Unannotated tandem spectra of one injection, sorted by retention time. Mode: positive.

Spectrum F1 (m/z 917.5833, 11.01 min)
strong (>30%): 579.258 607.254 639.281 640.283 885.555 917.583
medium (5-30%): 503.238 552.270 565.243 580.263 606.246 608.256 799.555 886.560

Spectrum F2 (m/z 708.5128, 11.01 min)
strong (>30%): 495.262 551.326 552.330 607.390 608.394 663.453 664.458
medium (5-30%): 439.198 496.266 553.333 609.398 665.461
weak (<5%): 440.203 497.268

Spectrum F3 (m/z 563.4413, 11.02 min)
strong (>30%): 563.442
medium (5-30%): 95.018 307.191 308.198 560.519 561.359 561.521
weak (<5%): 119.056 133.074 185.109 211.129 267.198 282.264 561.448

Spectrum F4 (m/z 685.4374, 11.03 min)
strong (>30%): 685.437

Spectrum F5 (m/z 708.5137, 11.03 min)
strong (>30%): 495.263 551.327 552.331 607.391 608.394 663.454 664.458
medium (5-30%): 439.198 496.266 553.333 609.397 665.461
weak (<5%): 440.202 497.269

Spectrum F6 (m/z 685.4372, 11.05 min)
strong (>30%): 685.437

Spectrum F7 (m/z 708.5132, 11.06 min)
strong (>30%): 495.263 496.266 551.326 552.330 607.391 608.394 663.453 664.458
medium (5-30%): 439.199 497.269 553.333 609.396 665.461
weak (<5%): 383.133

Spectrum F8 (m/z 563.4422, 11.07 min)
strong (>30%): 560.519 563.442
medium (5-30%): 133.074 159.092 187.126 197.117 226.936 305.191 307.194 310.297 559.513 561.390 561.444 561.528

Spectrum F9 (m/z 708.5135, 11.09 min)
strong (>30%): 495.263 551.326 552.331 607.390 608.395 663.454
medium (5-30%): 439.198 496.269 553.331 609.393 639.494 664.458 665.465
weak (<5%): 637.484

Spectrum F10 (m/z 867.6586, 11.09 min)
strong (>30%): 867.658
weak (<5%): 158.941 563.430 585.393 591.261 592.264 593.269 731.614 732.623 796.514 797.525 864.701

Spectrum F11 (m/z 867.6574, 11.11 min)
strong (>30%): 867.656
weak (<5%): 158.941 585.387 591.268 796.526 797.522 863.708 864.710 865.565 865.637 865.715

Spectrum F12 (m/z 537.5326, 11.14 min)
strong (>30%): 282.267
medium (5-30%): 281.283 283.270 299.293
weak (<5%): 300.301 537.528

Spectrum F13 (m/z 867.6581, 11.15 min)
strong (>30%): 867.657
medium (5-30%): 796.528
weak (<5%): 158.939 329.153 565.465 585.401 591.263 796.612 797.518 799.594 799.630 864.668 865.633 865.687

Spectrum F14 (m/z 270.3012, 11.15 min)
strong (>30%): 186.203 270.302
medium (5-30%): 226.235
weak (<5%): 100.046 102.097 156.154 184.182 187.205 254.229

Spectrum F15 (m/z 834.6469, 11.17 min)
strong (>30%): 834.646
weak (<5%): 831.613

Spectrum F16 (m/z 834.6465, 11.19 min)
strong (>30%): 834.647
weak (<5%): 834.492

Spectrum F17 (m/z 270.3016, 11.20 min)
strong (>30%): 186.200 270.302
medium (5-30%): 226.235
weak (<5%): 100.080 102.096 146.081 149.107 184.190 187.208 227.242

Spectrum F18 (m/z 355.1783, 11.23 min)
strong (>30%): 355.180
medium (5-30%): 148.049 209.060 262.137 295.136 328.079 353.164

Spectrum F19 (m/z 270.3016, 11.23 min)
strong (>30%): 186.201 270.300
medium (5-30%): 226.238
weak (<5%): 83.052 131.059 133.954 147.094 149.108 184.187 187.204 227.239 230.128 254.235 268.245

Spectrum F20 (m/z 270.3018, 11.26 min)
strong (>30%): 186.202 270.302
medium (5-30%): 226.236
weak (<5%): 86.065 97.068 102.098 184.185 187.203 188.095 254.234 268.252

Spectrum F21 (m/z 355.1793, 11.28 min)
strong (>30%): 355.178
medium (5-30%): 135.053 181.062 235.078 353.143
weak (<5%): 237.092 251.111 311.340

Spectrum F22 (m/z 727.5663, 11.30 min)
strong (>30%): 319.178 727.567
medium (5-30%): 320.181 685.438 686.441
weak (<5%): 321.184 349.196 688.451 725.512 725.609

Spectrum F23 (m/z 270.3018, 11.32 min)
strong (>30%): 186.201 270.301
medium (5-30%): 187.205 226.234
weak (<5%): 100.085 102.097 185.194 186.174 227.247 254.230 268.252

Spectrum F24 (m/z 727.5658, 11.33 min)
strong (>30%): 319.177 727.567
medium (5-30%): 320.181 685.435 686.438
weak (<5%): 321.185 349.189 687.446 724.648 725.605

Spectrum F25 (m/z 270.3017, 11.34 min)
strong (>30%): 186.201 270.301
medium (5-30%): 226.235
weak (<5%): 85.068 97.067 102.099 184.185 187.207 212.221 223.188 227.240 230.125

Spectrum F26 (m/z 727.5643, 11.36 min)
strong (>30%): 319.177 685.437 727.567
medium (5-30%): 320.179 349.188 686.438
weak (<5%): 161.109 350.189 381.344 687.444 724.589 725.503 725.592

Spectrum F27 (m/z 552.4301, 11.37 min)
strong (>30%): 205.140 550.626
medium (5-30%): 119.056 147.092 157.078 165.103 171.096 231.157 283.192 321.211 336.235 349.245 459.360 472.367

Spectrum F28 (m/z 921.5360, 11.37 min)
strong (>30%): 625.221 626.225 627.220 643.231
medium (5-30%): 593.192 628.223 642.227 644.233 645.231 903.525 904.524 905.524 919.690 921.535

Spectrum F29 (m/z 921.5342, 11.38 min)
strong (>30%): 625.221 626.225 627.219 643.231
medium (5-30%): 593.192 621.272 628.222 642.223 644.231 645.230 903.521 904.523 919.685 921.531

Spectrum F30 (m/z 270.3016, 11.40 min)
strong (>30%): 270.301
medium (5-30%): 186.200 226.236
weak (<5%): 69.036 83.052 97.072 102.095 184.188 187.205 227.238 230.122 268.249

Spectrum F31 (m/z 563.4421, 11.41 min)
strong (>30%): 563.442
medium (5-30%): 282.267 560.518 561.388 561.522
weak (<5%): 133.075 145.080 159.092 197.112 226.933 249.094 285.212 307.190 560.397

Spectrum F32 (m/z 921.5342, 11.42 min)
strong (>30%): 621.272 622.276 625.221 626.227 627.221 639.285
medium (5-30%): 623.276 640.282 643.237 644.235 645.235 917.574 918.577 919.689

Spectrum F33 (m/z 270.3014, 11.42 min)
strong (>30%): 186.202 270.302
medium (5-30%): 187.206 226.234
weak (<5%): 69.035 84.047 100.083 102.096 148.062 181.061 184.186 227.238 230.122 268.245

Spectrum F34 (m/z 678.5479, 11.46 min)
strong (>30%): 678.547
medium (5-30%): 358.300 422.300 423.305 614.547 615.552
weak (<5%): 165.064 331.253 359.301 360.316 420.279 424.301 616.555 676.535

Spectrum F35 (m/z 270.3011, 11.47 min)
strong (>30%): 186.201 270.301
medium (5-30%): 102.099 226.237
weak (<5%): 114.101 158.170 184.187 187.201 227.240 254.236 256.249 268.248

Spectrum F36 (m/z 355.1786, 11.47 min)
strong (>30%): 355.177
medium (5-30%): 148.062 175.086 179.045 265.126 353.163

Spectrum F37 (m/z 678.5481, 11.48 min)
strong (>30%): 422.301 614.547 678.548
medium (5-30%): 358.300 423.303 615.553
weak (<5%): 136.047 150.065 220.151 331.251 359.304 360.316 424.301 616.556

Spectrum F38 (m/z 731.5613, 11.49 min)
strong (>30%): 349.190 731.561
medium (5-30%): 350.192 729.604
weak (<5%): 319.175 381.342 383.363 687.444 728.605

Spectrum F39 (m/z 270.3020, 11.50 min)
strong (>30%): 186.201 270.301
medium (5-30%): 226.237
weak (<5%): 102.097 128.116 168.075 187.206 227.243 229.129

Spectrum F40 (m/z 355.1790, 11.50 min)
strong (>30%): 355.181
medium (5-30%): 163.110 181.063 237.095 310.344 353.134 353.163

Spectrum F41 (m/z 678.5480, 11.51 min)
strong (>30%): 422.300 614.548 678.547
medium (5-30%): 358.300 423.303 615.553
weak (<5%): 136.047 150.065 220.150 359.305 360.312 424.303 616.552 663.522

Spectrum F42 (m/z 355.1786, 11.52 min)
strong (>30%): 355.179
medium (5-30%): 123.014 181.060 353.164
weak (<5%): 90.942 209.060 223.077 254.099 310.022

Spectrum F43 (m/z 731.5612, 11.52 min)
strong (>30%): 349.189 731.561
medium (5-30%): 350.195 728.598 729.598
weak (<5%): 135.091 151.085 161.111 351.201 355.175 381.349 665.510 687.442 728.526

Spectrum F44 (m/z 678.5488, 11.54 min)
strong (>30%): 422.301 614.549 678.548
medium (5-30%): 358.299 423.304 615.552
weak (<5%): 136.048 150.064 165.069 220.149 359.304 360.314 424.304 616.560

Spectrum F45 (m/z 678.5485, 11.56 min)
strong (>30%): 422.302 614.549 678.548
medium (5-30%): 358.301 423.304 615.552
weak (<5%): 136.048 150.066 165.067 359.303 360.313 424.304 616.558 663.521

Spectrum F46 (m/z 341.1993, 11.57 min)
strong (>30%): 341.198
medium (5-30%): 204.042 301.065 339.185

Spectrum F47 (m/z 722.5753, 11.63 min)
strong (>30%): 722.573
medium (5-30%): 374.292 438.297 439.296 658.577 659.574 660.586 685.434 719.562
weak (<5%): 349.193 440.300 587.538 686.447 720.562

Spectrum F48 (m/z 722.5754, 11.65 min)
strong (>30%): 722.575
medium (5-30%): 374.295 438.296 439.299 658.575 659.578 685.441
weak (<5%): 375.296 587.536 642.581 660.582 686.436 719.563 720.562

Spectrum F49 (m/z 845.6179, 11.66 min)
strong (>30%): 845.617
medium (5-30%): 279.073 297.086 785.589 842.649 843.656 843.707
weak (<5%): 226.932 535.228 553.232 561.344 673.473 786.604 841.673

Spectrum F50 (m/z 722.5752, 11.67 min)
strong (>30%): 722.575
medium (5-30%): 374.295 438.298 439.303 658.575 659.581 685.439
weak (<5%): 152.044 375.299 440.298 660.577 686.455 719.552 720.561

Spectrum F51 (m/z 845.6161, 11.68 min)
strong (>30%): 845.616
medium (5-30%): 279.072 297.083 842.655 843.662
weak (<5%): 235.080 298.085 621.359 673.457 733.490 785.596 786.609 787.595 841.708

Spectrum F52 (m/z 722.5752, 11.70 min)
strong (>30%): 722.577
medium (5-30%): 374.295 438.297 439.302 658.574 659.580 685.439
weak (<5%): 349.189 375.298 376.306 440.289 660.583 686.440 719.556

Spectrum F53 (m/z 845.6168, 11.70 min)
strong (>30%): 845.616
medium (5-30%): 279.074 297.084 733.493 785.589 842.651 843.657
weak (<5%): 207.088 226.935 235.082 673.469 730.524 734.489 843.770

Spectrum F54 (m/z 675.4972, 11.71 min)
strong (>30%): 293.124 675.496
medium (5-30%): 294.125
weak (<5%): 341.208 422.301 614.546 673.499 673.562

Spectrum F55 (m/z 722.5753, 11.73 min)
strong (>30%): 438.298 722.576
medium (5-30%): 374.293 439.298 658.578 659.578 685.436
weak (<5%): 123.014 165.066 371.161 440.296 660.579 686.443 720.511

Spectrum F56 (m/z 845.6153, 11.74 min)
strong (>30%): 845.616
medium (5-30%): 279.072 297.087 785.593 842.657 843.669
weak (<5%): 207.083 215.057 280.079 673.464 674.472 733.504 782.576 786.595

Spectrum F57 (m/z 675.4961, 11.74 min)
strong (>30%): 293.122 675.496
medium (5-30%): 294.127 355.182 358.300 422.304 423.300 614.554 673.564
weak (<5%): 161.110 197.058 329.151 672.996 673.368

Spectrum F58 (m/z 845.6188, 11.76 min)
strong (>30%): 845.618
medium (5-30%): 279.077 297.086 785.590 786.597 842.674
weak (<5%): 233.066 251.082 261.062 561.338 673.459 674.472 733.497 843.695

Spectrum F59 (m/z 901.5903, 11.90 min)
strong (>30%): 591.260 592.260 623.287 901.590
medium (5-30%): 531.236 559.234 560.239 563.262 564.265 593.267 622.272 624.290 869.560 870.561

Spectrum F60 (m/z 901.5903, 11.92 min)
strong (>30%): 591.260 592.262 623.286 901.588
medium (5-30%): 531.234 532.241 559.231 563.264 564.269 593.263 622.283 624.290 869.559 870.574

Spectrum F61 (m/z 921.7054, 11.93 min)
strong (>30%): 921.705
medium (5-30%): 645.270 646.277 918.590
weak (<5%): 309.269 537.225 538.226 579.258 613.244 622.267 639.280 640.283 917.580 919.602

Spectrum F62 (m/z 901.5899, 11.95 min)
strong (>30%): 591.260 592.265 623.286 901.587
medium (5-30%): 531.241 559.236 563.263 564.263 593.264 622.278 624.290 625.290 869.563 870.566

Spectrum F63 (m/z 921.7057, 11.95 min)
strong (>30%): 921.706
medium (5-30%): 537.225 538.226 639.282 640.285 645.268 646.269 918.595
weak (<5%): 579.260 613.241 614.247 615.256 917.579 919.596

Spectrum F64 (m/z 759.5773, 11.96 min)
strong (>30%): 759.578
medium (5-30%): 647.448 757.582
weak (<5%): 107.056 184.053 255.197 349.190 375.242 423.196 535.313 648.451 649.451 756.580 756.641

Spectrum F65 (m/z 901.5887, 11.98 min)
strong (>30%): 591.259 592.263 623.287 901.590
medium (5-30%): 531.235 559.236 563.263 593.269 622.279 624.288 625.289 869.560 870.563
weak (<5%): 564.264

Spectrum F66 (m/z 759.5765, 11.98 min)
strong (>30%): 759.577
medium (5-30%): 647.451 757.581
weak (<5%): 83.054 311.262 349.191 350.199 423.188 517.312 535.323 648.450 649.457 756.631 757.654

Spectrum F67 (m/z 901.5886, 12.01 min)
strong (>30%): 591.259 592.261 623.286 901.587
medium (5-30%): 531.236 559.238 563.263 564.271 593.273 622.278 624.285 869.557 870.559
weak (<5%): 625.289

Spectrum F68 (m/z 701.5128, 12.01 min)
strong (>30%): 293.124 701.513
medium (5-30%): 226.935 294.127
weak (<5%): 295.129 317.161 321.158 699.525

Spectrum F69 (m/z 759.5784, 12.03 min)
strong (>30%): 759.578
medium (5-30%): 349.190 647.450 648.455 757.576
weak (<5%): 158.943 184.054 350.196 377.215 423.197 535.321 536.327 649.454 756.613

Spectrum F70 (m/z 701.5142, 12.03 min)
strong (>30%): 293.123 701.514
medium (5-30%): 294.127
weak (<5%): 226.936 295.130

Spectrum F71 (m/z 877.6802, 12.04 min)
strong (>30%): 877.678
weak (<5%): 210.169 226.932 309.267 310.268 451.245 697.626 811.474 812.479 831.531 874.650 874.735 875.577 875.695

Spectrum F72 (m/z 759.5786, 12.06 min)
strong (>30%): 759.578
medium (5-30%): 349.189 647.452 757.580
weak (<5%): 97.069 101.045 147.090 193.061 350.194 375.245 535.321 648.452 649.462 756.587

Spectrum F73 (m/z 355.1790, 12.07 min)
strong (>30%): 355.180
medium (5-30%): 91.023 137.030 158.939 179.081 216.906 217.064 223.081 241.984 295.136 311.339 339.187 353.160 353.196

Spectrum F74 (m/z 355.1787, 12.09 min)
strong (>30%): 355.179
medium (5-30%): 80.915 90.945 137.031 217.073 219.084 221.096 244.008 279.103 353.157

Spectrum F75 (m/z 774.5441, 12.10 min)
strong (>30%): 163.986 633.522 731.503 732.508 772.568 774.544
medium (5-30%): 120.937 184.053 307.289 463.219 611.540 634.523 733.504 771.572

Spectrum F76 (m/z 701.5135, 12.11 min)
strong (>30%): 293.124 701.514
medium (5-30%): 226.934 294.127 317.160 699.532
weak (<5%): 149.109 158.939

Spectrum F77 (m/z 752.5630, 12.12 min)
strong (>30%): 361.265
medium (5-30%): 95.056 105.040 119.058 133.075 203.159 294.301 307.287 349.190 362.267 392.286 393.288 611.537
weak (<5%): 171.094

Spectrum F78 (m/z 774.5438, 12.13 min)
strong (>30%): 120.939 163.986 633.521 731.501 732.505 774.543
medium (5-30%): 145.972 184.051 307.287 463.218 611.535 634.526 733.507 772.573

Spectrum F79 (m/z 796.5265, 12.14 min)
strong (>30%): 184.053 796.527
medium (5-30%): 167.957
weak (<5%): 124.911 185.056 185.971 226.933 653.556 735.527 753.482 754.487 793.502 793.590 794.608

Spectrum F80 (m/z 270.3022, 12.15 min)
strong (>30%): 186.201 270.301
medium (5-30%): 102.097 187.205 226.235 227.238
weak (<5%): 69.033 83.053 114.098 159.092 184.185 187.075 230.120 268.247

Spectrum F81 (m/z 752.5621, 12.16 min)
strong (>30%): 361.265 392.285
medium (5-30%): 121.074 133.075 203.160 269.213 294.303 307.288 362.268 393.289 611.539 612.544
weak (<5%): 330.270 349.188

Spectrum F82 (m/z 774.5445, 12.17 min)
strong (>30%): 120.938 163.986 184.052 633.524 731.500 732.504 774.544
medium (5-30%): 145.973 307.288 463.216 611.537 634.524 733.505 772.568

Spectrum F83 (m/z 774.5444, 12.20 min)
strong (>30%): 163.985 184.053 226.935 633.522 731.503 732.508 774.544
medium (5-30%): 120.939 307.289 362.916 463.217 611.541 634.524 733.506

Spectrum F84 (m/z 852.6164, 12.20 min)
strong (>30%): 667.604 668.608
medium (5-30%): 85.069 113.105 158.941 184.053 226.934 310.918 378.907 428.315 665.583 666.593 669.612
weak (<5%): 200.933

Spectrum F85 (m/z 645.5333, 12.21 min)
strong (>30%): 262.238 264.255 280.251 500.478 502.495 503.499 518.489 520.506 521.508
medium (5-30%): 265.257 281.252 501.481 519.492 522.515

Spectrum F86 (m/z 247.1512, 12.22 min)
strong (>30%): 124.060
medium (5-30%): 107.031 125.062 148.063 165.091
weak (<5%): 83.027 189.094

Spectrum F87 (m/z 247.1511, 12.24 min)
strong (>30%): 124.060
medium (5-30%): 107.031 125.061 148.062 165.091
weak (<5%): 83.027 189.091

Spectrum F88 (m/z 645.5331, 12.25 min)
strong (>30%): 262.238 264.254 280.251 500.479 502.494 503.498 518.492 520.506 521.508
medium (5-30%): 263.244 265.258 501.483 519.494 522.512

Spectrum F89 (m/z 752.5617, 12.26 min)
strong (>30%): 361.265
medium (5-30%): 119.058 203.162 269.214 294.301 307.288 362.269 392.286 393.289 611.534 612.547
weak (<5%): 93.038 175.130 330.264

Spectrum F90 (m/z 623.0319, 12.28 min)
strong (>30%): 540.004 623.031
medium (5-30%): 331.944 351.951 393.964 413.971 415.967 455.981 457.979 475.991 477.984 541.006 558.015
weak (<5%): 353.946

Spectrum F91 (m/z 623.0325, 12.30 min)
strong (>30%): 477.984 540.004 623.031
medium (5-30%): 331.944 351.951 393.963 413.971 415.967 455.982 475.990 541.005 558.016
weak (<5%): 289.928 457.979

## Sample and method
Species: Lobophytum sp.
Instrument: maXis
Material: soft coral extract
Project: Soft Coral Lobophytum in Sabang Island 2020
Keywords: Soft Coral, Diterpene, Cembranoids
MassIVE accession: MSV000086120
